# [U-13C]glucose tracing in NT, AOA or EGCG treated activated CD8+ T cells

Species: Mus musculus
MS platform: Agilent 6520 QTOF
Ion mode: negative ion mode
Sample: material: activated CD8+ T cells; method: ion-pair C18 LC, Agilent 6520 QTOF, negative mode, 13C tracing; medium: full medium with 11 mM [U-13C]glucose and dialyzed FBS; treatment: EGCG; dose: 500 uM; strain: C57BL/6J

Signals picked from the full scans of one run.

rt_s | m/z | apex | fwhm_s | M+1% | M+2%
121 | 130.993 | 1.1e3 | 5 | - | -
121 | 119.032 | 2.0e3 | 4 | - | -
122 | 118.014 | 3.3e3 | 1 | - | -
122 | 116.007 | 2.2e3 | 1 | - | -
122 | 217.009 | 1.3e3 | 3 | - | -
122 | 71.014 | 1.5e3 | 1 | - | -
122 | 235.002 | 1.2e3 | 3 | - | -
122 | 185.007 | 1.2e3 | 2 | - | -
123 | 110.975 | 1.2e3 | 5 | - | -
123 | 131.034 | 2.0e3 | 2 | - | -
124 | 259.004 | 1.2e3 | 3 | - | -
124 | 225.998 | 1.1e3 | 1 | - | -
125 | 226.985 | 2.9e3 | 3 | - | -
125 | 296.985 | 2.4e3 | 3 | - | -
125 | 153.001 | 1.4e3 | 2 | - | -
125 | 114.991 | 2.2e3 | 8 | - | -
126 | 361.001 | 1.1e3 | 2 | - | -
126 | 283.109 | 2.1e3 | 1 | - | -
126 | 244.998 | 1.2e3 | 4 | - | -
126 | 245.986 | 1.3e3 | 13 | - | -
126 | 342.999 | 1.3e3 | 4 | - | -
127 | 276.999 | 1.2e3 | 2 | - | -
127 | 343.005 | 1.2e3 | 4 | - | -
128 | 246.996 | 1.2e3 | 5 | - | -
128 | 337.012 | 1.1e3 | 4 | - | -
128 | 357.006 | 1.2e3 | 8 | - | -
128 | 319.008 | 1.2e3 | 2 | - | -
129 | 405.010 | 1.1e3 | 5 | - | -
129 | 280.998 | 1.2e3 | 3 | - | -
129 | 276.995 | 1.3e3 | 3 | - | -
130 | 395.000 | 1.1e3 | 5 | - | -
130 | 101.022 | 1.8e3 | 4 | - | -
130 | 301.001 | 1.3e3 | 2 | - | -
130 | 262.998 | 1.1e3 | 2 | - | -
130 | 321.009 | 1.1e3 | 3 | - | -
131 | 407.004 | 1.2e3 | 18 | - | -
131 | 325.000 | 1.1e3 | 6 | - | -
131 | 149.028 | 1.1e3 | 4 | - | -
131 | 375.003 | 1.5e3 | 10 | - | -
131 | 268.997 | 1.4e3 | 5 | - | -
131 | 361.000 | 1.3e3 | 6 | - | -
131 | 423.008 | 1.2e3 | 3 | - | -
131 | 379.005 | 1.1e3 | 6 | - | -
132 | 281.001 | 1.4e3 | 2 | - | -
132 | 337.007 | 1.3e3 | 2 | - | -
132 | 383.008 | 1.1e3 | 6 | - | -
132 | 399.010 | 1.3e3 | 15 | - | -
133 | 146.966 | 3.5e3 | 10 | - | -
133 | 449.009 | 1.2e3 | 7 | - | -
133 | 405.010 | 1.4e3 | 4 | - | -
133 | 309.001 | 1.6e3 | 8 | - | -
133 | 387.010 | 1.2e3 | 7 | - | -
133 | 269.000 | 1.5e3 | 3 | - | -
134 | 381.001 | 1.2e3 | 4 | - | -
134 | 194.996 | 1.4e3 | 10 | - | -
134 | 246.997 | 1.3e3 | 5 | - | -
134 | 244.997 | 1.5e3 | 2 | - | -
134 | 457.006 | 1.3e3 | 14 | - | -
134 | 455.008 | 1.2e3 | 9 | - | -
135 | 268.995 | 1.6e3 | 2 | - | -
135 | 413.006 | 1.2e3 | 4 | - | -
135 | 317.005 | 1.2e3 | 6 | - | -
135 | 202.999 | 1.3e3 | 3 | - | -
135 | 197.962 | 1.2e3 | 7 | - | -
135 | 459.011 | 1.1e3 | 11 | - | -
136 | 361.002 | 1.5e3 | 5 | - | -
136 | 71.013 | 2.3e3 | 3 | - | -
136 | 395.004 | 1.3e3 | 9 | - | -
136 | 433.010 | 1.2e3 | 8 | - | -
136 | 405.007 | 1.3e3 | 5 | - | -
136 | 365.009 | 1.1e3 | 11 | - | -
136 | 308.997 | 1.8e3 | 4 | - | -
136 | 357.002 | 1.5e3 | 10 | - | -
136 | 345.000 | 1.3e3 | 10 | - | -
136 | 415.008 | 1.3e3 | 3 | - | -
137 | 353.020 | 1.5e3 | 4 | - | -
137 | 313.003 | 1.1e3 | 5 | - | -
137 | 278.992 | 1.4e3 | 9 | - | -
137 | 273.013 | 1.9e3 | 20 | - | -
137 | 307.002 | 1.4e3 | 2 | - | -
137 | 234.997 | 1.3e3 | 6 | - | -
137 | 275.000 | 1.3e3 | 6 | - | -
137 | 397.005 | 1.2e3 | 1 | - | -
137 | 283.005 | 1.1e3 | 12 | - | -
137 | 417.012 | 1.2e3 | 1 | - | -
137 | 385.007 | 1.2e3 | 9 | - | -
137 | 285.001 | 1.2e3 | 4 | - | -
138 | 244.997 | 1.9e3 | 2 | - | -
138 | 455.013 | 1.1e3 | 2 | - | -
138 | 218.992 | 1.6e3 | 9 | - | -
138 | 401.010 | 1.4e3 | 18 | - | -
138 | 262.999 | 1.3e3 | 14 | - | -
138 | 176.018 | 3.1e3 | 3 | - | -
138 | 130.025 | 3.0e3 | 3 | - | -
138 | 305.010 | 1.5e3 | 16 | - | -
138 | 174.011 | 1.4e3 | 3 | - | -
138 | 179.025 | 1.3e3 | 3 | - | -
138 | 103.003 | 1.2e3 | 5 | - | -
138 | 178.025 | 3.1e3 | 2 | - | -
138 | 132.030 | 2.1e3 | 2 | - | -
138 | 131.027 | 1.7e3 | 5 | - | -
138 | 299.000 | 1.4e3 | 7 | - | -
138 | 247.000 | 1.3e3 | 4 | - | -
138 | 271.007 | 1.3e3 | 6 | - | -
138 | 313.008 | 1.3e3 | 4 | - | -
138 | 191.008 | 1.2e3 | 1 | - | -
139 | 325.002 | 1.8e3 | 12 | - | -
139 | 339.002 | 1.7e3 | 12 | - | -
139 | 399.006 | 1.3e3 | 7 | - | -
139 | 371.008 | 1.2e3 | 14 | - | -
139 | 417.005 | 1.1e3 | 2 | - | -
139 | 218.992 | 1.7e3 | 5 | - | -
139 | 264.995 | 1.6e3 | 11 | - | -
139 | 435.005 | 1.2e3 | 8 | - | -
139 | 347.009 | 1.2e3 | 2 | - | -
139 | 469.012 | 1.2e3 | 7 | - | -
139 | 375.003 | 1.5e3 | 14 | - | -
139 | 161.044 | 1.3e3 | 9 | - | -
139 | 439.007 | 1.3e3 | 22 | - | -
139 | 244.994 | 2.2e3 | 12 | - | -
139 | 337.008 | 1.7e3 | 9 | - | -
139 | 268.997 | 1.6e3 | 4 | - | -
139 | 294.996 | 1.6e3 | 7 | - | -
139 | 307.004 | 1.4e3 | 3 | - | -
139 | 371.004 | 1.3e3 | 18 | - | -
139 | 349.002 | 1.2e3 | 8 | - | -
140 | 360.999 | 2.0e3 | 28 | - | -
140 | 433.008 | 1.3e3 | 4 | - | -
140 | 383.008 | 1.3e3 | 10 | - | -
140 | 330.997 | 1.5e3 | 12 | - | -
140 | 326.999 | 1.5e3 | 10 | - | -
140 | 191.007 | 1.4e3 | 4 | - | -
140 | 349.007 | 1.1e3 | 3 | - | -
140 | 353.034 | 2.0e3 | 5 | - | -
140 | 103.031 | 1.5e3 | 11 | - | -
141 | 409.001 | 1.4e3 | 5 | - | -
141 | 283.003 | 1.4e3 | 3 | - | -
141 | 407.007 | 1.3e3 | 2 | - | -
141 | 146.017 | 1.6e3 | 34 | - | -
141 | 335.002 | 1.5e3 | 19 | - | -
141 | 363.005 | 1.4e3 | 5 | - | -
141 | 391.006 | 1.4e3 | 3 | - | -
141 | 441.003 | 1.2e3 | 8 | - | -
141 | 471.009 | 1.2e3 | 19 | - | -
141 | 369.003 | 1.5e3 | 11 | - | -
141 | 377.001 | 1.3e3 | 5 | - | -
141 | 329.001 | 1.3e3 | 2 | - | -
141 | 285.001 | 1.2e3 | 2 | - | -
141 | 457.012 | 1.1e3 | 8 | - | -
141 | 393.002 | 1.5e3 | 21 | - | -
141 | 127.002 | 1.4e3 | 20 | - | -
141 | 223.010 | 1.4e3 | 11 | - | -
142 | 197.807 | 1.3e3 | 3 | - | -
142 | 159.007 | 1.2e3 | 6 | - | -
142 | 473.010 | 1.2e3 | 5 | - | -
142 | 323.007 | 2.1e3 | 30 | - | -
142 | 246.996 | 1.6e3 | 4 | - | -
142 | 315.006 | 1.4e3 | 14 | - | -
142 | 419.012 | 1.4e3 | 14 | - | -
142 | 311.002 | 1.1e3 | 7 | - | -
142 | 387.008 | 1.4e3 | 4 | - | -
142 | 285.006 | 1.3e3 | 3 | - | -
142 | 328.996 | 1.3e3 | 2 | - | -
142 | 411.002 | 1.2e3 | 9 | - | -
142 | 405.009 | 1.3e3 | 3 | - | -
142 | 413.008 | 1.3e3 | 2 | - | -
142 | 445.004 | 1.2e3 | 10 | - | -
142 | 397.004 | 1.2e3 | 3 | - | -
143 | 409.008 | 1.4e3 | 3 | - | -
143 | 379.002 | 1.3e3 | 4 | - | -
143 | 415.007 | 1.3e3 | 6 | - | -
143 | 239.000 | 1.2e3 | 3 | - | -
143 | 301.001 | 1.8e3 | 10 | - | -
143 | 256.999 | 1.3e3 | 8 | - | -
143 | 207.003 | 1.2e3 | 4 | - | -
143 | 244.992 | 2.2e3 | 3 | - | -
144 | 303.003 | 1.4e3 | 16 | - | -
144 | 193.000 | 1.1e3 | 2 | - | -
144 | 307.000 | 1.7e3 | 15 | - | -
144 | 177.005 | 2.2e3 | 2 | - | -
144 | 283.003 | 1.5e3 | 19 | - | -
144 | 299.003 | 1.4e3 | 6 | - | -
144 | 421.009 | 1.3e3 | 16 | - | -
144 | 295.000 | 1.3e3 | 2 | - | -
144 | 453.006 | 1.3e3 | 15 | - | -
144 | 223.008 | 1.2e3 | 2 | - | -
144 | 206.997 | 1.1e3 | 2 | - | -
145 | 252.998 | 1.4e3 | 5 | - | -
145 | 385.004 | 1.2e3 | 6 | - | -
145 | 337.010 | 1.5e3 | 7 | - | -
145 | 317.004 | 1.4e3 | 8 | - | -
145 | 353.041 | 2.3e3 | 3 | - | -
145 | 423.004 | 1.5e3 | 19 | - | -
145 | 367.006 | 1.3e3 | 19 | - | -
145 | 247.000 | 1.7e3 | 4 | - | -
145 | 278.995 | 1.4e3 | 2 | - | -
145 | 395.000 | 1.3e3 | 9 | - | -
145 | 387.014 | 1.3e3 | 3 | - | -
145 | 238.996 | 1.2e3 | 6 | - | -
145 | 319.000 | 1.6e3 | 10 | - | -
145 | 162.995 | 1.3e3 | 18 | - | -
146 | 423.006 | 1.4e3 | 2 | - | -
146 | 313.002 | 1.3e3 | 13 | - | -
146 | 307.003 | 1.7e3 | 4 | - | -
146 | 299.001 | 1.4e3 | 4 | - | -
147 | 403.009 | 1.2e3 | 26 | - | -
147 | 212.997 | 1.1e3 | 8 | - | -
147 | 441.006 | 1.2e3 | 14 | - | -
147 | 180.990 | 1.6e3 | 14 | - | -
147 | 330.993 | 1.5e3 | 2 | - | -
147 | 278.992 | 1.3e3 | 4 | - | -
147 | 397.003 | 1.3e3 | 9 | - | -
147 | 407.000 | 1.2e3 | 2 | - | -
147 | 244.994 | 2.4e3 | 8 | - | -
147 | 287.006 | 1.3e3 | 3 | - | -
148 | 294.995 | 1.7e3 | 3 | - | -
148 | 251.001 | 1.4e3 | 9 | - | -
148 | 413.008 | 1.2e3 | 7 | - | -
148 | 256.997 | 1.4e3 | 6 | - | -
148 | 417.008 | 1.3e3 | 13 | - | -
148 | 197.807 | 1.3e3 | 10 | - | -
148 | 431.003 | 1.1e3 | 6 | - | -
148 | 415.005 | 1.1e3 | 1 | - | -
148 | 391.001 | 1.7e3 | 23 | - | -
148 | 369.005 | 1.4e3 | 4 | - | -
148 | 175.010 | 1.3e3 | 7 | - | -
148 | 230.998 | 1.5e3 | 26 | - | -
148 | 393.001 | 1.5e3 | 6 | - | -
148 | 317.005 | 1.4e3 | 5 | - | -
148 | 252.998 | 1.4e3 | 1 | - | -
148 | 349.000 | 1.3e3 | 2 | - | -
148 | 224.999 | 1.3e3 | 11 | - | -
148 | 242.996 | 1.2e3 | 7 | - | -
149 | 301.000 | 1.7e3 | 4 | - | -
149 | 207.002 | 1.2e3 | 5 | - | -
149 | 315.010 | 1.2e3 | 5 | - | -
149 | 318.998 | 1.7e3 | 4 | - | -
150 | 294.994 | 1.5e3 | 3 | - | -
150 | 381.002 | 1.3e3 | 6 | - | -
150 | 246.996 | 1.8e3 | 5 | - | -
150 | 343.004 | 1.8e3 | 6 | - | -
150 | 283.006 | 1.4e3 | 2 | - | -
150 | 303.002 | 1.2e3 | 4 | - | -
150 | 375.003 | 1.6e3 | 6 | - | -
150 | 385.002 | 1.3e3 | 7 | - | -
150 | 377.002 | 1.3e3 | 11 | - | -
150 | 103.029 | 1.3e3 | 2 | - | -
150 | 236.995 | 1.1e3 | 11 | - | -
151 | 337.006 | 1.7e3 | 2 | - | -
151 | 403.004 | 1.4e3 | 8 | - | -
151 | 475.007 | 1.2e3 | 14 | - | -
151 | 411.007 | 1.1e3 | 3 | - | -
151 | 391.001 | 1.6e3 | 6 | - | -
151 | 278.995 | 1.3e3 | 2 | - | -
151 | 238.996 | 1.3e3 | 5 | - | -
152 | 226.994 | 4.4e3 | 32 | - | -
152 | 253.001 | 1.3e3 | 2 | - | -
152 | 469.012 | 1.3e3 | 12 | - | -
152 | 349.002 | 1.3e3 | 2 | - | -
152 | 433.008 | 1.2e3 | 20 | - | -
152 | 268.997 | 1.9e3 | 12 | - | -
152 | 333.007 | 1.4e3 | 16 | - | -
152 | 274.996 | 1.3e3 | 24 | - | -
152 | 373.004 | 2.2e3 | 30 | - | -
152 | 326.996 | 1.6e3 | 6 | - | -
152 | 387.008 | 1.5e3 | 13 | - | -
152 | 225.002 | 1.2e3 | 3 | - | -
152 | 330.997 | 1.7e3 | 22 | - | -
152 | 363.007 | 1.2e3 | 4 | - | -
153 | 206.996 | 1.5e3 | 2 | - | -
153 | 228.996 | 1.5e3 | 23 | - | -
153 | 328.999 | 1.5e3 | 5 | - | -
153 | 307.003 | 1.4e3 | 1 | - | -
153 | 180.989 | 2.0e3 | 18 | - | -
153 | 319.001 | 1.7e3 | 5 | - | -
153 | 273.011 | 1.5e3 | 3 | - | -
153 | 405.010 | 1.5e3 | 8 | - | -
153 | 294.997 | 1.4e3 | 6 | - | -
153 | 302.999 | 1.4e3 | 7 | - | -
153 | 334.997 | 1.4e3 | 2 | - | -
153 | 242.993 | 1.4e3 | 7 | - | -
153 | 415.012 | 1.3e3 | 4 | - | -
153 | 355.011 | 2.0e3 | 36 | - | -
153 | 218.992 | 1.9e3 | 17 | - | -
153 | 212.997 | 1.2e3 | 5 | - | -
153 | 399.005 | 1.2e3 | 2 | - | -
153 | 467.006 | 1.1e3 | 17 | - | -
153 | 255.014 | 1.3e3 | 7 | - | -
153 | 385.010 | 1.2e3 | 4 | - | -
154 | 256.997 | 1.5e3 | 2 | - | -
154 | 263.000 | 1.5e3 | 7 | - | -
154 | 337.009 | 1.5e3 | 5 | - | -
154 | 289.005 | 1.5e3 | 28 | - | -
154 | 162.996 | 1.3e3 | 7 | - | -
154 | 449.009 | 1.2e3 | 12 | - | -
154 | 317.007 | 1.5e3 | 3 | - | -
154 | 278.994 | 1.5e3 | 10 | - | -
154 | 303.003 | 1.4e3 | 2 | - | -
154 | 401.007 | 1.4e3 | 10 | - | -
154 | 346.998 | 1.3e3 | 7 | - | -
154 | 409.005 | 1.2e3 | 3 | - | -
154 | 447.010 | 1.1e3 | 19 | - | -
154 | 361.002 | 1.5e3 | 3 | - | -
154 | 224.999 | 1.4e3 | 7 | - | -
154 | 369.001 | 1.4e3 | 4 | - | -
154 | 175.006 | 1.4e3 | 7 | - | -
154 | 363.004 | 1.3e3 | 7 | - | -
154 | 313.005 | 1.2e3 | 3 | - | -
154 | 483.008 | 1.2e3 | 2 | - | -
154 | 168.997 | 1.5e3 | 3 | - | -
154 | 413.006 | 1.3e3 | 19 | - | -
154 | 59.014 | 1.3e3 | 13 | - | -
154 | 159.008 | 1.3e3 | 19 | - | -
154 | 191.007 | 1.3e3 | 6 | - | -
155 | 241.006 | 2.6e3 | 21 | - | -
155 | 351.003 | 1.7e3 | 23 | - | -
155 | 305.006 | 1.6e3 | 19 | - | -
155 | 379.000 | 1.4e3 | 17 | - | -
155 | 285.001 | 1.4e3 | 9 | - | -
155 | 408.998 | 1.3e3 | 2 | - | -
155 | 237.000 | 1.1e3 | 2 | - | -
155 | 273.013 | 2.1e3 | 1 | - | -
155 | 345.000 | 1.6e3 | 17 | - | -
155 | 207.000 | 1.4e3 | 5 | - | -
155 | 367.003 | 1.3e3 | 3 | - | -
155 | 431.003 | 1.2e3 | 4 | - | -
155 | 291.006 | 2.3e3 | 26 | - | -
155 | 212.993 | 1.4e3 | 3 | - | -
155 | 298.998 | 1.3e3 | 4 | - | -
155 | 453.011 | 1.1e3 | 3 | - | -
156 | 268.997 | 2.0e3 | 6 | - | -
156 | 375.003 | 1.7e3 | 3 | - | -
156 | 383.009 | 1.4e3 | 12 | - | -
156 | 423.006 | 1.3e3 | 10 | - | -
156 | 312.999 | 1.2e3 | 3 | - | -
156 | 451.011 | 1.2e3 | 31 | - | -
156 | 357.001 | 1.9e3 | 23 | - | -
156 | 328.997 | 1.6e3 | 14 | - | -
156 | 127.001 | 1.5e3 | 11 | - | -
156 | 262.996 | 1.3e3 | 2 | - | -
156 | 191.005 | 1.3e3 | 6 | - | -
156 | 457.005 | 1.1e3 | 7 | - | -
156 | 103.003 | 2.4e3 | 18 | - | -
156 | 241.004 | 2.0e3 | 3 | - | -
156 | 267.000 | 1.4e3 | 18 | - | -
156 | 103.029 | 1.4e3 | 5 | - | -
156 | 417.006 | 1.3e3 | 3 | - | -
157 | 252.995 | 1.3e3 | 3 | - | -
157 | 313.004 | 1.2e3 | 3 | - | -
157 | 405.008 | 1.6e3 | 11 | - | -
157 | 256.997 | 1.5e3 | 6 | - | -
157 | 393.003 | 1.5e3 | 7 | - | -
157 | 333.002 | 1.5e3 | 3 | - | -
157 | 280.996 | 2.1e3 | 14 | - | -
157 | 301.002 | 1.5e3 | 2 | - | -
157 | 457.009 | 1.1e3 | 2 | - | -
158 | 303.002 | 1.3e3 | 1 | - | -
158 | 421.010 | 1.2e3 | 7 | - | -
158 | 395.000 | 1.4e3 | 9 | - | -
158 | 329.001 | 1.3e3 | 2 | - | -
158 | 150.998 | 1.2e3 | 21 | - | -
158 | 162.993 | 1.6e3 | 4 | - | -
158 | 469.010 | 1.3e3 | 7 | - | -
158 | 383.009 | 1.2e3 | 12 | - | -
158 | 292.998 | 1.2e3 | 5 | - | -
158 | 273.014 | 1.7e3 | 2 | - | -
158 | 337.010 | 1.5e3 | 1 | - | -
158 | 294.995 | 1.4e3 | 3 | - | -
158 | 419.009 | 1.4e3 | 9 | - | -
158 | 441.000 | 1.2e3 | 7 | - | -
159 | 417.010 | 1.5e3 | 3 | - | -
159 | 335.001 | 1.4e3 | 9 | - | -
159 | 411.007 | 1.3e3 | 7 | - | -
159 | 387.013 | 1.2e3 | 3 | - | -
159 | 317.009 | 1.2e3 | 3 | - | -
159 | 401.011 | 1.1e3 | 2 | - | -
159 | 283.000 | 1.6e3 | 2 | - | -
159 | 351.004 | 1.6e3 | 6 | - | -
159 | 168.996 | 1.3e3 | 5 | - | -
159 | 234.999 | 1.2e3 | 2 | - | -
159 | 192.999 | 1.1e3 | 4 | - | -
159 | 315.007 | 1.1e3 | 5 | - | -
159 | 354.050 | 1.9e3 | 10 | - | -
159 | 318.999 | 1.8e3 | 3 | - | -
159 | 250.998 | 1.3e3 | 4 | - | -
159 | 207.001 | 1.3e3 | 7 | - | -
159 | 409.005 | 1.2e3 | 6 | - | -
159 | 268.996 | 1.9e3 | 4 | - | -
159 | 246.999 | 1.7e3 | 15 | - | -
159 | 375.004 | 1.5e3 | 7 | - | -
160 | 337.004 | 1.3e3 | 1 | - | -
160 | 346.997 | 1.2e3 | 2 | - | -
160 | 213.000 | 1.1e3 | 2 | - | -
160 | 403.010 | 1.1e3 | 4 | - | -
160 | 431.008 | 1.1e3 | 6 | - | -
160 | 303.000 | 1.4e3 | 4 | - | -
160 | 129.032 | 1.6e3 | 3 | - | -
161 | 385.005 | 1.1e3 | 5 | - | -
161 | 403.004 | 1.1e3 | 2 | - | -
161 | 218.991 | 2.0e3 | 9 | - | -
